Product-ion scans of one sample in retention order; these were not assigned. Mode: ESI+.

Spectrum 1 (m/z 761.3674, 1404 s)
>50%:
761.3759
<15%:
549.4089,555.2474,729.3770,730.3447

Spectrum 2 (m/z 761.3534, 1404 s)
>50%:
203.1386,729.3602,731.3746

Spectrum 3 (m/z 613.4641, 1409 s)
>50%:
109.1016,261.2168,333.2386,335.2531,337.2730,595.4666
15-50%:
97.1016,121.0981,139.1443,231.2111,241.1900,243.2083,259.2117,596.4597

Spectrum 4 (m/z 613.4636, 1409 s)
>50%:
95.0872,259.2031,261.2187,335.2560,595.4590
15-50%:
81.0702,83.0832,123.1183,249.2098,263.2502,333.2764,334.2410,337.2822,543.3954

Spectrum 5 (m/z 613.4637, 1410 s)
>50%:
261.2283,335.2553,595.4626
15-50%:
81.0695,95.0846,109.1014,121.0953,123.1170,254.1717,333.2777,336.2468,337.2692,504.3854,539.4497

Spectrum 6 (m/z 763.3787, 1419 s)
>50%:
177.1151,201.1871,654.4840,731.3862,731.4379

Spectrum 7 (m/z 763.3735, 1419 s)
>50%:
665.4558,731.4834,732.3901

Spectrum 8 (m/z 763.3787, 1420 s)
>50%:
107.0874,184.0521,731.3525,761.3681

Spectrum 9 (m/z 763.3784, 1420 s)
>50%:
99.0425,732.4197,746.3320

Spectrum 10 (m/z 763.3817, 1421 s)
>50%:
731.3745
15-50%:
732.3760

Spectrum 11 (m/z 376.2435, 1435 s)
>50%:
293.1941,302.1836
15-50%:
210.1131,218.1214,292.1996,358.2393

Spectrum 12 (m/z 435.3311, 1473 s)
>50%:
179.1063
15-50%:
161.0972,180.1092
<15%:
93.0711,107.0844,133.0980,136.1230,137.0925,197.1118,376.2576

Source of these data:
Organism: Eremophila arachnoides
Acquired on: micrOTOF-Q II
Material: leaf extract
Phylogenetic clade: h3
Setting: eremean
Dataset: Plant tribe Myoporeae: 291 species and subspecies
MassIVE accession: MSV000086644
